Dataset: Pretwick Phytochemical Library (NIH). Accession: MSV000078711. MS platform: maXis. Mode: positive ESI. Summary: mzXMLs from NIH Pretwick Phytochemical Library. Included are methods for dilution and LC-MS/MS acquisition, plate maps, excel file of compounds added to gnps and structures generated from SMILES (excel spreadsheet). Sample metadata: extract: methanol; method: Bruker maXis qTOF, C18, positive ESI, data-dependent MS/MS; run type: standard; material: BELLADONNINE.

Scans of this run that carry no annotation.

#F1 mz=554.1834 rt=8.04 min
226.1435=42 246.0754=38 274.0957=47 313.1749=58 391.2767=100 392.2902=46 419.2274=73 454.1142=46 483.3730=49 507.3848=62 511.3916=49 534.5201=58 540.0515=43 543.1687=43 543.2568=35 544.8073=42 549.1129=53 550.6060=53 550.9239=73 551.3444=39 551.3911=43 551.6271=88 552.3571=65 552.5592=41 552.6310=97

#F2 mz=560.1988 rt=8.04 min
96.0891=60 121.0644=37 124.0432=60 180.1416=45 191.1116=33 227.1082=46 236.0547=47 236.1207=88 254.1455=37 273.1673=46 281.2992=47 305.1821=45 308.0957=42 318.1252=43 327.1301=45 372.2364=57 378.0031=48 388.2484=100 393.1935=58 418.7100=54 446.2513=45 448.1910=40 448.2733=39 473.3439=31 500.3628=47 501.3596=53 503.3401=41 533.7014=33 557.3915=45 557.4974=43 558.3954=40 558.4424=43 558.4753=58 558.6358=49

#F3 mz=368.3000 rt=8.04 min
110.1265=72 139.9554=96 173.1035=82 188.1079=35 194.8857=100 202.8875=78 247.7548=85 366.1484=80

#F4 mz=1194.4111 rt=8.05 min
205.1275=17 219.1734=100 220.1867=21 234.1870=20 259.1585=19 383.7867=18 403.2095=22 415.1744=29 471.2332=34 537.3907=24 563.2230=54 564.2299=29 604.8537=21 619.2884=46 620.2947=53 621.3088=24 675.3513=43 676.3606=43 677.3454=27 677.4020=27 729.2888=33 731.4193=65 732.4143=29 770.4666=19 785.3407=24 785.3609=38 786.3483=24 788.4791=31 841.3787=26 842.4191=32 845.5829=20 898.4719=18 899.5966=27 921.5262=21 921.5820=45 922.5991=23

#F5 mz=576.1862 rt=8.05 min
118.8909=12 158.9884=81 331.0547=73 335.7462=61 360.3108=76 370.0088=59 373.1547=22 389.2569=63 409.1500=61 442.7853=66 455.2727=93 461.3956=68 471.9550=76 519.1939=54 525.9319=59 529.3981=68 537.2200=76 573.3622=73 573.4292=83 573.4893=100 574.1949=61 574.4094=88 574.4954=63 574.5384=88

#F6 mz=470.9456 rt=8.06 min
110.8820=7 116.0554=34 117.0537=22 118.0485=16 120.0725=10 128.1409=11 130.0733=12 151.9538=7 152.0103=8 152.9811=13 172.1148=100 173.1562=6 174.1136=10 175.1155=9 204.0945=9 208.0716=16 210.1033=8 212.2494=5 214.0160=13 216.9287=7 227.2077=6 237.2370=9 270.0224=10 270.2448=10 282.2787=7 286.0137=7 287.0402=6 302.1930=7 359.1716=9 360.0019=6 361.1924=8 438.7457=5 454.3654=10 467.7928=10 469.3696=9 469.3998=14

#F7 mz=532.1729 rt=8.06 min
121.1128=77 133.0891=60 140.1488=68 150.0901=47 180.0031=43 191.0707=73 194.9972=48 278.1442=56 286.1473=52 329.2364=59 336.8383=51 344.2609=49 369.1984=43 372.3947=40 435.2343=67 487.3241=51 495.2968=47 513.4606=55 523.1661=52 525.2664=49 525.2809=44 525.2950=53 529.2977=61 529.3689=97 529.4070=100 530.3840=71 530.4383=44 530.5530=45

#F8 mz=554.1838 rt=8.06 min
133.0914=36 140.1441=26 158.9687=27 177.0513=33 185.1529=29 217.1281=26 235.2394=36 236.1286=25 265.1714=36 281.1363=30 290.0355=32 298.3717=32 314.1943=40 321.9999=30 327.3036=31 329.2509=42 331.1568=26 504.7890=23 535.2532=32 551.3510=100 551.6318=53 551.8130=23 552.3721=29 552.6548=48

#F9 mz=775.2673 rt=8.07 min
107.0861=58 124.9295=47 128.9522=47 151.0744=58 203.0679=66 221.0786=45 226.9438=46 239.0922=53 247.0705=70 252.1321=68 265.0709=46 266.0666=42 267.0868=55 268.0954=50 283.0851=53 285.0959=100 286.1002=58 302.1727=57 303.0863=42 393.2969=46 456.4168=61 475.3605=50 489.1232=50 491.9576=45 551.2895=75 552.2759=50 555.4891=43 568.8577=61 589.4332=50 598.6448=61 665.4035=50 707.5054=46 707.9771=45 712.6821=50 719.4672=54 772.4540=43

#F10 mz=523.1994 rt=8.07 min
130.1560=82 165.1633=58 166.0059=26 182.0516=60 221.7657=9 256.2623=96 270.3099=77 282.1360=26 283.2660=58 297.0393=86 298.3477=58 308.1976=77 320.8545=65 327.1668=79 357.1640=98 358.2141=49 385.1729=67 426.1188=23 465.8921=88 479.3001=100 490.0568=54 502.6761=19 505.3034=70 506.5568=65 521.3318=35 521.4695=54

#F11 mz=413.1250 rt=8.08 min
126.9730=34 151.0008=35 152.9907=32 156.0237=47 158.1139=41 176.1835=11 189.0176=100 190.0128=48 235.1109=35 243.0007=38 244.9436=23 295.8601=16 297.2894=41 301.0485=41 301.1390=85 302.1546=46 302.8296=17 311.2972=36 343.1351=26 347.0467=5 379.4170=33 411.3190=26

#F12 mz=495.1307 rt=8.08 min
122.0937=63 158.9610=56 168.9988=63 177.1226=72 199.8431=54 207.0305=56 208.8964=58 217.1102=62 225.8983=62 242.7525=48 300.8137=61 306.6757=41 308.7670=46 318.7683=55 352.9894=52 363.1956=80 369.8024=42 381.3384=42 414.7369=54 417.1602=38 435.2296=58 438.7118=51 457.3010=63 459.2097=70 471.8472=52 483.1636=100 489.1710=48 491.9967=44 493.3230=46

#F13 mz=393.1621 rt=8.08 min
120.9835=5 121.0286=8 135.0061=8 142.0304=4 143.8197=8 149.0230=100 150.0259=23 150.0460=3 151.0301=10 151.0570=5 151.1525=6 184.8900=10 227.1594=9 279.8792=3 281.1693=7 316.6824=6 369.4542=8 390.2473=5 391.1836=7

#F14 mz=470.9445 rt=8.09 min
116.0522=50 118.0505=14 126.9955=17 128.1419=11 136.9906=15 151.9389=14 155.0259=10 168.9755=9 171.9403=9 172.1164=100 173.0905=14 173.1208=13 173.1534=11 174.1053=16 186.2212=19 224.0177=11 226.2185=14 234.0471=10 242.7432=14 249.0672=30 257.9930=11 270.0056=9 286.0224=11 288.0253=10 289.1913=9 305.1311=11 306.1340=14 318.8785=11 360.2129=14 361.1887=55 362.2134=16 417.2518=11 418.2666=9 444.1268=9 445.2684=11 469.3905=11

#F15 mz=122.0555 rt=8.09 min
106.0645=97 107.0730=100 108.0769=28

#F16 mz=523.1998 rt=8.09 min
130.1523=62 158.9710=60 164.1849=96 184.8900=63 194.0532=100 224.0654=29 225.1093=85 226.0479=60 234.0684=77 249.8049=69 250.0912=98 285.0236=60 360.1676=60 361.1957=48 386.6973=67 406.7986=42 443.3973=67 455.3368=69 479.3691=77 481.2840=35 482.2844=73 521.2325=56 521.3098=63

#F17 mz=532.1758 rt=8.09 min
123.9413=14 149.1308=13 152.0641=16 152.1328=9 158.9583=12 179.1227=10 191.1035=7 228.9989=10 247.1695=9 289.8182=10 305.1348=12 326.9720=7 342.7481=14 348.1376=11 361.1853=13 363.7800=11 379.3550=12 394.2996=10 408.8058=9 417.2636=11 443.2968=13 461.3661=7 476.1196=18 482.3893=13 488.3148=19 494.7906=12 495.2956=100 525.5079=7 529.2741=8 529.3600=8 529.3773=24 529.3937=21 529.4261=11 530.3186=8 530.3598=11 530.4332=10

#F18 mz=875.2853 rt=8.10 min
145.0995=32 172.1178=72 191.9132=39 220.0704=36 259.1013=43 261.0999=31 263.1138=32 265.9591=30 277.1101=60 277.9381=37 288.1537=41 302.1338=30 305.1046=63 306.0992=34 323.1154=96 331.1165=35 337.1630=34 349.1707=30 401.2659=32 413.2547=35 454.2502=35 471.0995=56 479.1676=35 536.2475=35 545.3932=32 629.3310=34 672.6044=30 703.4366=57 707.7431=32 756.5867=34 762.5381=33 764.4655=31 816.5791=41 859.5480=31 872.6417=100 873.6077=53

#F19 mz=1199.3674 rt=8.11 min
164.1133=12 171.0747=13 203.1170=13 219.1764=100 220.1673=13 226.9492=11 259.1736=12 262.2715=12 331.2392=12 375.1602=11 399.1909=12 471.2848=13 563.2330=11 564.2427=10 570.3001=11 619.2892=18 681.4293=10 704.4210=10 730.2990=17 731.4072=20 732.3968=17 733.4143=16 891.6359=17 896.4741=11 899.5751=16 899.6358=15 900.6078=17 921.5757=55 921.7674=11 922.5916=23 978.7073=11 1004.7614=14 1166.5870=12 1191.8536=12 1196.2102=11 1197.7595=17

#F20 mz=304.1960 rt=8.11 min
106.0708=21 148.0146=3 202.1594=21 212.2339=100 213.2352=26 214.0329=6 262.1458=21 273.1507=18 276.1290=24

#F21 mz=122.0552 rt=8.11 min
106.0664=100 107.0692=90 108.0681=34 109.0514=26

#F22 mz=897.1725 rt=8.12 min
98.0203=15 107.0488=38 108.0508=17 120.9395=15 149.0588=24 159.0837=14 163.1115=100 164.1158=23 173.0903=12 186.1014=13 205.1181=35 207.1333=13 220.1587=15 220.9567=15 267.0407=15 300.1716=15 415.1739=53 416.1796=21 457.1912=14 471.2563=15 472.2487=12 489.3684=14 513.2402=12 527.3116=12 541.2451=13 563.2282=76 564.2267=39 565.2379=21 619.2861=25 619.3643=13 620.2847=31 675.3450=30 676.3605=20 711.2759=21 726.5078=13 823.4113=13

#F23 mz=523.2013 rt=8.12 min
123.1315=85 130.1547=100 143.0115=79 149.0261=62 184.8194=85 185.8924=40 223.1008=60 252.8746=59 256.2756=34 270.3030=79 302.2199=48 326.9176=48 330.1426=38 337.1662=53 351.1367=57 363.2672=62 369.2051=33 387.8522=57 437.2242=64 438.2444=53 466.3635=53 481.2703=55 482.3188=69 489.2584=50 504.4478=55 506.3136=62 517.7525=45 521.2727=57 521.4681=69

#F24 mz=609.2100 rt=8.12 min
137.1162=53 165.0887=76 199.1316=41 239.1008=50 255.2326=61 281.0487=85 283.2676=91 309.1479=41 321.8705=38 328.0557=38 355.0748=58 375.8660=61 419.0234=77 423.2179=58 452.7704=50 461.2885=58 510.7749=68 523.3514=42 538.7569=59 541.4211=53 542.9736=41 555.9897=100 566.4141=39 573.3317=50 576.3681=77 576.8876=73 591.6031=38 592.0050=58 605.4135=70 605.9944=38 606.3607=52 606.4130=65 606.9011=47 607.3889=65

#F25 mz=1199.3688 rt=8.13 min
157.8837=17 161.1338=15 187.1157=15 202.1086=17 203.1455=14 219.1736=100 220.2002=22 221.1859=23 354.1830=16 362.9072=15 472.2404=18 563.2342=24 564.2352=24 620.2908=15 675.3682=22 676.3365=28 682.4243=16 715.3451=15 729.2925=23 730.2672=20 730.2872=16 732.2873=14 732.4229=15 787.3357=14 787.4959=29 896.4807=31 900.6021=33 921.5900=39 922.5839=28 923.6102=24 928.4814=18 1040.3243=14 1128.5433=22 1154.9790=14 1186.4944=15 1197.3164=15

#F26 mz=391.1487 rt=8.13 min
121.0332=29 121.1016=18 149.0203=100 149.0456=12 149.8388=10 150.0289=26 167.0369=19 184.8845=24 217.1804=22 244.0130=14 267.1157=28 279.1537=13 283.2588=18 363.1764=31 375.1451=23 375.1721=20 389.2473=40 389.3158=20

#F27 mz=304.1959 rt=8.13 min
135.0662=73 208.9218=53 212.2373=90 213.2402=98 263.0329=100 273.1311=71 277.8649=10 299.3655=94 302.1232=75 302.2872=86

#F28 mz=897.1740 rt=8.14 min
107.0502=38 108.0499=19 121.0644=19 149.0606=17 158.9609=17 163.1119=72 187.1837=20 201.0462=17 201.0913=22 206.1222=17 219.1813=29 285.2788=19 320.8539=22 321.1462=17 345.9091=19 365.1894=19 411.8033=17 415.1646=36 416.1763=17 434.1006=17 471.2450=22 513.2443=21 536.3439=20 563.2269=97 564.2349=35 565.2215=17 619.2913=100 620.2850=51 659.6288=19 675.3506=19 676.3571=28 731.4034=22 732.4427=18 754.5402=29 894.7534=28 895.5967=20

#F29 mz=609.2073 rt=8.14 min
103.8829=79 104.9975=57 179.0454=57 179.1972=58 198.9914=68 222.9375=74 240.9603=55 242.9602=55 250.1761=81 254.2502=72 256.1961=68 281.0456=79 282.2773=75 283.0176=58 283.0425=92 283.2585=51 283.2990=74 285.0032=100 297.1725=60 299.2415=58 310.3173=72 311.3005=55 355.0638=60 391.2914=70 410.1369=64 413.2747=62 419.2234=60 431.3268=81 480.2757=62 492.5704=51 506.3319=77 576.3813=85 605.5294=64 606.4087=64 606.6025=66 607.5036=66

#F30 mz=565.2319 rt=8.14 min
147.1202=18 158.9558=24 175.0229=28 199.1318=23 216.9019=32 226.9493=21 257.1432=19 266.1375=19 275.1577=19 281.3059=30 282.2790=20 282.3450=24 283.2939=21 286.1198=17 310.3053=21 311.2919=25 357.1595=14 370.2118=20 392.2706=16 399.2747=19 405.2263=18 424.4762=20 435.3497=20 442.5216=21 463.6985=15 495.2420=16 556.7741=14 562.2256=22 562.3683=28 562.7212=21 562.8707=21 563.3761=100 563.7225=15
